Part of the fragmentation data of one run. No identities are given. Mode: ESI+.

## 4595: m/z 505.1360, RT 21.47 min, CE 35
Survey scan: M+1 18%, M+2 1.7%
large (>25%)	313.1606 325.1163 342.7265 459.1038 487.0494
medium (5-25%)	312.1299 331.3571 413.8365 427.2400 444.4568 450.7510 466.4232 467.1133 469.1404 470.0094 488.0926 490.8181 495.8263

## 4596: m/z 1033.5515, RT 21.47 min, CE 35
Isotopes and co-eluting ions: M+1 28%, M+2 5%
large (>25%)	396.3605 397.4456 414.3497 415.3807 576.4274 577.3406 901.4448
medium (5-25%)	739.5690
small (<5%)	379.4138 387.4526 400.0479 417.2079 435.1149 436.3682 738.7611 871.6910 900.5039 1015.4119

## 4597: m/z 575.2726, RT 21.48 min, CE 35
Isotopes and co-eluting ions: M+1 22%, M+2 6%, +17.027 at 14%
large (>25%)	253.2067 271.2647 375.0212 394.3450 412.4229 413.2151 433.2934 434.2729 557.0827
medium (5-25%)	254.2706 255.3097 349.1014 395.3887 411.0023 529.3414 535.7568 543.2787 556.1285

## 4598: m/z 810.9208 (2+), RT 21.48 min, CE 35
large (>25%)	680.0196 722.5594 736.2589 736.9852 1164.4896
medium (5-25%)	665.7650 666.5449 680.9020 727.7403 787.7763 788.5396 793.6629 801.6647 1065.3612 1066.5531 1165.4812 1221.5605 1222.5416

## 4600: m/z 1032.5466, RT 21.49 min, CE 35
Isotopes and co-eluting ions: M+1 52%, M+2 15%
large (>25%)	396.3795 414.2815 576.5112
medium (5-25%)	738.4965 900.3854
small (<5%)	386.4347 435.3326 558.3960

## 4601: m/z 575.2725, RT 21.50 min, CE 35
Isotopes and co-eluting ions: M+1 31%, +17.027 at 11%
large (>25%)	253.2520 271.3013 349.1044 387.1533 394.3666 395.2708 412.3966 413.1842 414.3375 433.3504 434.2970 441.0753 445.4319 471.0042 489.0349 543.2390 556.5818 557.2867

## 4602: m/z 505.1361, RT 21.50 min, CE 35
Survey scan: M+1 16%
large (>25%)	342.9710 451.4245 459.4478 487.1414
medium (5-25%)	253.3041 261.1694 291.2072 313.1490 329.0243 331.3047 372.9620 377.2261 424.3890 445.4639 461.2403 469.0656 475.3012 496.0591

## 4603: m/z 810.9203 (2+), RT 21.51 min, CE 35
large (>25%)	680.0787 736.5412
medium (5-25%)	665.9807 680.9227 722.6694 737.3683 788.0836 793.5209 1065.4417 1164.4421 1165.5095 1221.5029
small (<5%)	308.3052 727.6414 792.6813 994.4366 1066.4877 1222.5482

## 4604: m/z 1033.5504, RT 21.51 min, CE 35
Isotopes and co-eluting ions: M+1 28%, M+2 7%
large (>25%)	396.3617 397.4229 414.3831 415.4536 576.3792 577.4187
medium (5-25%)	435.2250 739.5402 901.4883
small (<5%)	369.4155 378.3228 386.4694 436.2475 559.3292 871.4611 1015.4573

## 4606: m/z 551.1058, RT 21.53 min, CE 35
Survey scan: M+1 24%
large (>25%)	303.0675
small (<5%)	345.0895 533.0845

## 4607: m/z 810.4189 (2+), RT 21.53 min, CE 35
large (>25%)	679.8931 680.4951 722.6138 736.3121 736.9475 788.0673 1164.4667
medium (5-25%)	665.9979 727.7012 793.2256 794.0877 994.3732 1065.4030 1066.5259 1165.5469 1221.4917 1222.5225
small (<5%)	801.5335

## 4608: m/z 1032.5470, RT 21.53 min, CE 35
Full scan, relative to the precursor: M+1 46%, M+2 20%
large (>25%)	396.3377 414.3708 576.4401
medium (5-25%)	738.3677 900.4841
small (<5%)	417.2215 435.3790 870.5101

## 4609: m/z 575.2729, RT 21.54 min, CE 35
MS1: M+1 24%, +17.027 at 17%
large (>25%)	387.0917 412.7625 441.1436 471.1410 488.9969 556.3866 557.1373
medium (5-25%)	250.9831 253.2865 345.1696 375.1367 383.0500 399.0422 429.0745 443.1722 453.2505 482.7335 530.8990

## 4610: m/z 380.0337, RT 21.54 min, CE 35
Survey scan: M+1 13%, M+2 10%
large (>25%)	311.9022

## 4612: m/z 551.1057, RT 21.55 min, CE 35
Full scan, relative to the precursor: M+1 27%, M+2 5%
large (>25%)	303.0602
small (<5%)	345.1395 533.0663

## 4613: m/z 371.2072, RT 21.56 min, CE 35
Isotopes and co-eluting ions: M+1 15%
large (>25%)	209.2578
medium (5-25%)	133.1266 261.2398 309.8246 311.1384 339.3586 353.2778 362.0565
small (<5%)	123.1271 165.1281 199.1216 213.1369 275.1595 280.1367 304.9659 334.9607 344.1064 354.8969

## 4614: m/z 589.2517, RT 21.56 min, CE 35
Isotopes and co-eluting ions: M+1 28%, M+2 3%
large (>25%)	427.2095 508.1523 545.3355 571.2953
medium (5-25%)	294.8158 443.2433 452.2920 457.0620 498.1409 500.8090 518.1645 543.1091 551.0490 557.2845 559.1624 572.2562 580.3644 581.2817

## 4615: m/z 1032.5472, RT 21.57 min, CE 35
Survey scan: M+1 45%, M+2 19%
large (>25%)	396.4293 414.3525 576.4723
medium (5-25%)	738.4409 900.4595
small (<5%)	386.4629 435.2939 1014.3809

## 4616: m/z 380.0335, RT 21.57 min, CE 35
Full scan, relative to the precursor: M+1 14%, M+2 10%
large (>25%)	311.9898

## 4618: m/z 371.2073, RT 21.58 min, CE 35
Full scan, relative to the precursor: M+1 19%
large (>25%)	209.1142
medium (5-25%)	122.1206 133.1276 191.1710 275.2570 311.1992 353.1991
small (<5%)	165.1280 228.2023 231.1873 308.2762 325.0739 339.2476 341.3070 354.2163

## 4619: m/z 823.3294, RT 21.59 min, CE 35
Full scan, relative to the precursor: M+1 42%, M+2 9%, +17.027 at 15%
large (>25%)	467.2770 470.3014 583.1057 628.5999 661.1755 726.5092 750.3758 777.4144 780.0891 791.2424 804.2303 805.3219 806.1983
medium (5-25%)	234.8905 341.1979 469.0094 489.3453 745.6014

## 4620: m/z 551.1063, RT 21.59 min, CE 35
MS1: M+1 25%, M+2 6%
large (>25%)	303.0970
small (<5%)	532.9970

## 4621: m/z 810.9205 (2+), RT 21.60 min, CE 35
large (>25%)	680.0325 736.5555
medium (5-25%)	666.0642 680.8998 722.5883 727.8111 737.5073 787.7751 788.4484 793.1259 994.4157 1065.3972 1164.4894 1165.4893 1221.5052 1222.5566
small (<5%)	794.0698 1066.3862

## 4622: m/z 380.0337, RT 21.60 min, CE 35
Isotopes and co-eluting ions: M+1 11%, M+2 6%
large (>25%)	311.9225

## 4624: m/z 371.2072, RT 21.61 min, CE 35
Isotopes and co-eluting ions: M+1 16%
large (>25%)	133.1726 191.0977 209.0403
medium (5-25%)	137.1187 353.2510
small (<5%)	325.1030 344.0490

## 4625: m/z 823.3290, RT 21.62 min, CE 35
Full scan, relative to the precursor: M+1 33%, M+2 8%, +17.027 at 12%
large (>25%)	333.3441 347.3650 481.3131 553.4426 631.2322 647.0229 726.2689 791.2755 805.0315
medium (5-25%)	311.3087 372.1179 417.4445 469.1940 629.5264 662.0944 755.4782 771.8319 776.9871

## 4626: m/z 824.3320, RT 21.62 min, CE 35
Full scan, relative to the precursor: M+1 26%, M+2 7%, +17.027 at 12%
large (>25%)	509.4014 537.2417 598.5446 609.8572 615.3187 640.3882 643.1210 662.3289 734.3333 759.7378 762.5053 769.6331 780.1369 788.8527 806.2707 807.4575
medium (5-25%)	602.4947 743.2177

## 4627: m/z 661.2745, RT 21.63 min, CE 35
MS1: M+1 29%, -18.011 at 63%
large (>25%)	563.6027 629.3762 643.1345
medium (5-25%)	292.2121 303.2391 336.8652 398.0835 412.7481 413.3622 417.2388 499.4221 528.6931 553.3129 564.5662 575.2896 604.5689 625.2307 644.1682

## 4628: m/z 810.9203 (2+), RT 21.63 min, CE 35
large (>25%)	680.0573 736.5446
medium (5-25%)	666.0872 680.8911 722.5170 727.5930 737.5443 787.7645 788.4969 793.2521 1065.4579 1164.5459 1165.5826 1221.5649 1222.5903
small (<5%)	308.3304 801.5959 1066.4326

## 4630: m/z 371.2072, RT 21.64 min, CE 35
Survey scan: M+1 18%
large (>25%)	191.1025 209.0824
medium (5-25%)	173.1842 352.8146
small (<5%)	290.3105 295.2577 296.2220 313.0775

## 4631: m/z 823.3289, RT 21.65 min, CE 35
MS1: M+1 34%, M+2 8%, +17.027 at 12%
large (>25%)	390.8730 435.3160 486.1984 510.1068 556.7070 661.1520 733.0521 777.1500 791.3029 800.5779 805.3513
medium (5-25%)	396.2628 495.0062 597.3282 631.2523 750.7256 806.0751 807.4470

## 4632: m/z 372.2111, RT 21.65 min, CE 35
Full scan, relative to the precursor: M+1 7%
large (>25%)	133.0152 190.9601 192.1211 209.1711 210.1452 354.0878
medium (5-25%)	137.1817 177.1104 251.0753 283.2533 310.3543 327.3011 336.1659 337.2524 340.1400 355.1351 363.7901 366.2744

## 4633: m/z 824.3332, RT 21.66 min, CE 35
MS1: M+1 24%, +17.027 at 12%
large (>25%)	394.2695 410.4596 487.1384 524.2064 540.0561 602.3660 614.0964 627.8450 644.2776 683.9975 742.6271 768.2482 780.4641 788.0336 792.3683 806.4076 807.3535 809.1131

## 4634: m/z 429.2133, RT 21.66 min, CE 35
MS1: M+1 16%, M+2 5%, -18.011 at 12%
large (>25%)	163.1190 181.1765 411.3176 412.4999
medium (5-25%)	249.3116 267.0640 290.8204 296.9739 308.1889 309.9373 335.2522 339.2576 341.0622 343.2387 348.1191 358.2313 367.0661 367.8060

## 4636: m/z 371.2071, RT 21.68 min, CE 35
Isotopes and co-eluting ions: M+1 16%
large (>25%)	133.1454 191.0477 209.0647 353.1607
medium (5-25%)	117.8602 261.3200 275.2262 283.0562 325.1013 326.3096 335.2115 343.1957 355.1508 362.3700
small (<5%)	187.1447 293.1507 329.3112 354.0735

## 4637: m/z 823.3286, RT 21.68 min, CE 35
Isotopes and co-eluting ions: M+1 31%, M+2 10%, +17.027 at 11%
large (>25%)	419.0802 460.0123 481.5739 508.3795 661.3536 683.6122 769.4324 777.4048 779.0066 790.9645 805.3422
medium (5-25%)	469.3002 499.3738 643.3765 658.2964 703.8271 740.3000 774.2437

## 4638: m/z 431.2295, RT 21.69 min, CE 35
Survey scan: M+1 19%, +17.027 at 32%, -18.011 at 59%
large (>25%)	216.2136 217.2170
medium (5-25%)	215.0450 263.1539 269.1011 291.0612 362.7829 395.2154 413.4003 414.3774
small (<5%)	176.0888 255.1835 271.2057 273.1928 319.1889 339.2762 366.2392 422.4220

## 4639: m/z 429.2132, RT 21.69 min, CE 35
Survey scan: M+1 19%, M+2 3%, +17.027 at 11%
large (>25%)	163.1191 271.2007 309.0922 355.4228 361.7807 364.1373 393.9566 401.2397 410.3600 411.2247 414.1246
medium (5-25%)	179.2098 242.1934 251.1802 317.2538 336.2642 339.0872 362.7663

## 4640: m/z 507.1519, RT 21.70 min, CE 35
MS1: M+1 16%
large (>25%)	162.9559 325.1189 341.9923 489.1298
medium (5-25%)	181.0082 189.2136 247.1025 265.1132 273.2169 279.1907 291.0780 309.2711 315.0651 344.7483 345.3751 470.7682 471.4719 475.8822

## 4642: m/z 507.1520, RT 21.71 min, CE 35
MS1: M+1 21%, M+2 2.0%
large (>25%)	163.0679 325.0540 345.1371 489.1636
medium (5-25%)	181.0050 260.8677 265.1230 279.2954 282.9804 291.2004 344.1101 411.3197 425.7929 453.1901 460.2663 470.7224 471.3388 488.3642

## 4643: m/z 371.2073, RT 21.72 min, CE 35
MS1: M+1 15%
large (>25%)	209.0647 296.2786 353.2505
medium (5-25%)	137.0719 191.2140 247.1188 257.1987 268.9957 272.9373 285.2613 293.2384 307.1791 321.0619 335.2089 343.1444 355.2850 361.7483 362.7782

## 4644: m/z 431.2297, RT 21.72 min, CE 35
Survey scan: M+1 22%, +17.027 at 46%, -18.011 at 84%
large (>25%)	216.1566 217.2274 413.1542
medium (5-25%)	159.0943 176.1903 272.0645 273.1952 299.2480 341.2751 349.7320 399.4896 421.9499
small (<5%)	187.8724 304.2477 347.2778 364.1683 387.3983 404.8000

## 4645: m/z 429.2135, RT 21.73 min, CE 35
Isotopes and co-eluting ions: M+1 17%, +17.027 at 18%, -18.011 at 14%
large (>25%)	181.1335 411.2497
medium (5-25%)	164.1589 179.0746 221.7802 248.2414 249.1172 283.2106 313.1003 327.3603 330.9946 334.9817 337.8808 342.8434 347.3296 348.1808 394.1503 420.3868

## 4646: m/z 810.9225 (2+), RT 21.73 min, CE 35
large (>25%)	679.8254 680.4470 722.6262 736.2774 736.9786 1164.4749
medium (5-25%)	666.0839 727.6244 787.8562 788.5452 792.7174 793.5840 1065.4379 1066.5430 1165.4944 1221.6428 1222.6030
small (<5%)	801.6788

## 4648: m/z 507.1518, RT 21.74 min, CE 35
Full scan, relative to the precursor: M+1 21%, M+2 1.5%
large (>25%)	163.1700 324.6530 325.2597 471.2796 489.2764
medium (5-25%)	181.0722 231.1165 233.1363 265.0644 273.1434 291.0922 306.8440 327.1895 341.8058 345.1034 462.1792 464.1324 475.2297

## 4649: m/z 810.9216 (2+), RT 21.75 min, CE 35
large (>25%)	679.7836 680.4506 736.5266
medium (5-25%)	666.0044 722.5518 737.3564 787.9027 788.5522 793.0839 1065.3547 1164.4860 1165.4592 1221.5312
small (<5%)	727.7530 793.8396 994.3885 1066.4269 1222.6736

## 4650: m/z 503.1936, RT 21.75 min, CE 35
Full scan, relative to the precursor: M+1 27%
large (>25%)	175.2048 311.1792 323.0925 325.1227
medium (5-25%)	161.1136 163.1406 291.2119 341.1422
small (<5%)	179.1047 187.0516 199.1444 201.2221 217.1010 458.2596 485.3738

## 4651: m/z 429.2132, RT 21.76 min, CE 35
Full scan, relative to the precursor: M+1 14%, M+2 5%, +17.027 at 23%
large (>25%)	180.9949 231.1983 336.2407 341.2123 369.2798 382.2448 402.2587 411.0962
medium (5-25%)	245.2562 249.0914 283.0166 310.8495 343.1985 367.1521 379.8491 397.2299 399.1244 415.1562

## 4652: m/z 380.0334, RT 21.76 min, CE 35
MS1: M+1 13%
large (>25%)	311.9420

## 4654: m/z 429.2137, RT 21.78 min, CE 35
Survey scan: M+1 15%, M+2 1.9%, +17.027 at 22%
large (>25%)	163.1468 197.2306 251.1081 261.0114 267.2842 279.0717 283.1330 370.8791 385.1050 411.3346 413.2214 425.3380
medium (5-25%)	181.2050 231.1502 232.0765 313.2057 410.3694 417.2877

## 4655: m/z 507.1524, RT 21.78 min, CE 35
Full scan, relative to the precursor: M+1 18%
large (>25%)	233.1730 247.1255 261.1198 325.2146 345.3791 376.1553 410.7215 420.2853 426.3204 489.2613
medium (5-25%)	231.0058 327.0621 386.2672 405.2998 415.4436 467.1374 490.3008 498.4450

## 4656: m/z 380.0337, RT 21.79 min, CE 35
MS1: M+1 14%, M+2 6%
large (>25%)	311.9728

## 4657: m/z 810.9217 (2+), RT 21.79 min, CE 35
large (>25%)	680.0499 736.5584
medium (5-25%)	666.0290 680.9373 722.5710 727.7376 737.4543 787.8204 788.6415 793.1370 1065.3896 1164.4948 1165.5552 1221.4708
small (<5%)	793.9822 994.3369 1066.5706 1222.5529

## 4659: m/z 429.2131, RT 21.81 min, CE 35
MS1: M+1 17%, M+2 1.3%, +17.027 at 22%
large (>25%)	225.0250 231.2004 267.1280 411.2137 412.0758
medium (5-25%)	149.1290 163.2026 213.1039 215.1654 259.9663 327.2949 339.1335 385.0980 394.4192 400.0596 400.8807 402.2905 413.2451

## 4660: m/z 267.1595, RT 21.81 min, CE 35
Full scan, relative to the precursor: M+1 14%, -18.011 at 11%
large (>25%)	231.0922 249.0541
medium (5-25%)	203.1444 219.0091 221.2121 239.0044
small (<5%)	97.1253 126.9725 142.9839 157.2053 167.0075 175.1487 211.0710 213.1990 223.0789 240.0019 250.1559 258.2117

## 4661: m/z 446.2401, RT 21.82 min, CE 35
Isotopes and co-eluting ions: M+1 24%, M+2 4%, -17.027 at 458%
large (>25%)	137.9895 189.1349 249.0816 254.1380 266.9871 283.2207 329.1858 331.0314 346.0888 383.9896 403.0829 418.4058 428.4193 437.6502
medium (5-25%)	227.9681 283.9947 343.9448 372.1066

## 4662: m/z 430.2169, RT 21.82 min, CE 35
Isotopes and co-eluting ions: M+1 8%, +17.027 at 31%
large (>25%)	204.1909 215.2582 216.2392 249.9738 254.9306 267.8795 274.0898 298.2914 342.0814 374.3389 383.9895 386.1556 400.1598 415.3463 423.1599
medium (5-25%)	272.0287 414.4593 416.1023

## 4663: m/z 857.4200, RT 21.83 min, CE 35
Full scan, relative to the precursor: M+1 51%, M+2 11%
large (>25%)	484.7719 507.5096 532.9501 574.0643 583.0709 611.5273 620.1818 651.2064 676.3558 685.7568 695.3287 732.8036 810.5663 811.2648 813.3355 821.5209 824.0510 839.2903

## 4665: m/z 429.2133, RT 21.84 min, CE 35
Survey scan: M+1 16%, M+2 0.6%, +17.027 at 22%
large (>25%)	231.1803 266.9973 326.8029 397.1098 401.2259 411.1645
medium (5-25%)	152.8149 239.1867 253.2465 271.2930 291.1655 293.0326 319.0097 367.4253 381.4541 394.2884

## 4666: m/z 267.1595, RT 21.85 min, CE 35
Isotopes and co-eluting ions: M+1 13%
large (>25%)	231.1341 249.0291
medium (5-25%)	203.0550 218.9633 221.2222 239.1723
small (<5%)	132.9985 143.0594 147.1871 157.1859 175.1987 193.2279 211.0254 213.1668 225.1013 249.9125 258.1143

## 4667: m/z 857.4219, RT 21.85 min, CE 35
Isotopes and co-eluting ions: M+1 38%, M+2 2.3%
large (>25%)	309.0967 466.2157 608.0951 695.0518 783.2480 791.6339 797.0162 813.6773 814.3576 815.5517 823.9420 825.2577 839.3321
medium (5-25%)	266.8610 403.2829 620.9982 717.2927 726.0273

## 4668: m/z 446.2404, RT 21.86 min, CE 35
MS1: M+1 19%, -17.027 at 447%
large (>25%)	254.1591 400.0637 402.2389 428.3854 436.8308
medium (5-25%)	266.9596 283.2474 295.1642 297.1991 340.1267 348.2656 357.4291 374.4236 391.0349 392.1515 414.1701 417.9663 429.5108

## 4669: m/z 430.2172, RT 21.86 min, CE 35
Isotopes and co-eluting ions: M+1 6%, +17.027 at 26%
large (>25%)	336.8299 360.7567 386.3032 402.1886 412.1546 413.4718
medium (5-25%)	159.1002 162.1904 206.2410 256.0580 267.1703 268.0710 271.9869 286.1098 287.1214 322.7556 347.2935 406.1154

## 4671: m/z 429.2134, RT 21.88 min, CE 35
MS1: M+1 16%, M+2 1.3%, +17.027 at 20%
large (>25%)	189.1179 231.2223 251.2777 271.1357 333.2562 347.7695 358.2812 369.0946 372.3778 379.1160 390.8046 393.2097 396.0995 411.2929 415.5009
medium (5-25%)	272.0437 305.3701 351.2562

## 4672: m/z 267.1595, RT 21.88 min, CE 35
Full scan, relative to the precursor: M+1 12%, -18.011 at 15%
large (>25%)	231.0557 248.9960
medium (5-25%)	203.1283 221.0580 239.0878 240.0225 250.1714
small (<5%)	143.1487 167.1841 175.1727 219.1020 237.7413 258.1599

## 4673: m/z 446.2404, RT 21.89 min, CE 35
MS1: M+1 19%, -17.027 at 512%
large (>25%)	254.1978 418.1268 428.1005
medium (5-25%)	209.2038 226.1674 246.3023 274.2944 370.7433 372.3169 400.1458 401.2566 410.0230 423.2028 437.4192
small (<5%)	228.0812 283.3011 402.2279 405.1811

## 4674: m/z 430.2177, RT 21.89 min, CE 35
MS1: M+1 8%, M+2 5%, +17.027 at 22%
large (>25%)	178.1370 227.0318 233.9550 254.1966 284.1761 286.1057 322.2387 348.3707 352.3235 364.7217 386.2618 411.2997 412.4467 413.6501 419.0214 420.4961
medium (5-25%)	248.1467 402.0725

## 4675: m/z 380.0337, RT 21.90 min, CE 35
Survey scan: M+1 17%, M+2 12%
large (>25%)	311.9507

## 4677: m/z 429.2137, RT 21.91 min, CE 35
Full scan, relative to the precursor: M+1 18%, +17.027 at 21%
large (>25%)	228.2181 249.0456 294.0285 371.2683 387.1836 402.3905 411.2602
medium (5-25%)	233.2227 235.9822 239.2457 252.1915 266.0742 307.3495 321.0026 382.8307 392.9389 394.0760 401.3771

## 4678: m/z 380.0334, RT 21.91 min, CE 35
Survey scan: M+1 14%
large (>25%)	311.8943

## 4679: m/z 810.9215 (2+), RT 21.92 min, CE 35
large (>25%)	680.0350 736.5865
medium (5-25%)	665.9903 680.9212 722.6428 737.4349 788.0650 793.1502 1065.4208 1164.4810 1165.5123 1221.4954
small (<5%)	728.2206 793.8598 801.6429 994.3774 1066.5193 1222.4333

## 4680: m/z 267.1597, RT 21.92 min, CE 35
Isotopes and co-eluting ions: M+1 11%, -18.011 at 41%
large (>25%)	231.1495 249.0146
medium (5-25%)	175.1480 203.1578 213.1852 221.1952 238.9701 240.0712 250.0061
small (<5%)	123.1441 147.1502 148.9759 157.1320 165.0223 167.0685 204.1242 209.2357 211.0481

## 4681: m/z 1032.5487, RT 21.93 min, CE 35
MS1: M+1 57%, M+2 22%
large (>25%)	1014.4918
medium (5-25%)	396.4335 414.4666 576.4491 900.4902
small (<5%)	378.3797 558.4651 870.4462

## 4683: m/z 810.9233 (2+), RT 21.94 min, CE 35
large (>25%)	679.8148 680.4594 736.2823 736.9501 788.0485 1164.5482
medium (5-25%)	665.7878 666.4280 722.2944 723.0105 793.1949 793.9139 801.6696 994.3881 1065.4175 1066.4012 1165.5988 1221.5173

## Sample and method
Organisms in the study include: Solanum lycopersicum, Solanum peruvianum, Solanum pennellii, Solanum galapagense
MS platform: LTQ-FT (Thermo Fisher Scientific)
Sample: cultivar: LA1777; tissue: fruit; organism: Solanum habrochaites
Dataset: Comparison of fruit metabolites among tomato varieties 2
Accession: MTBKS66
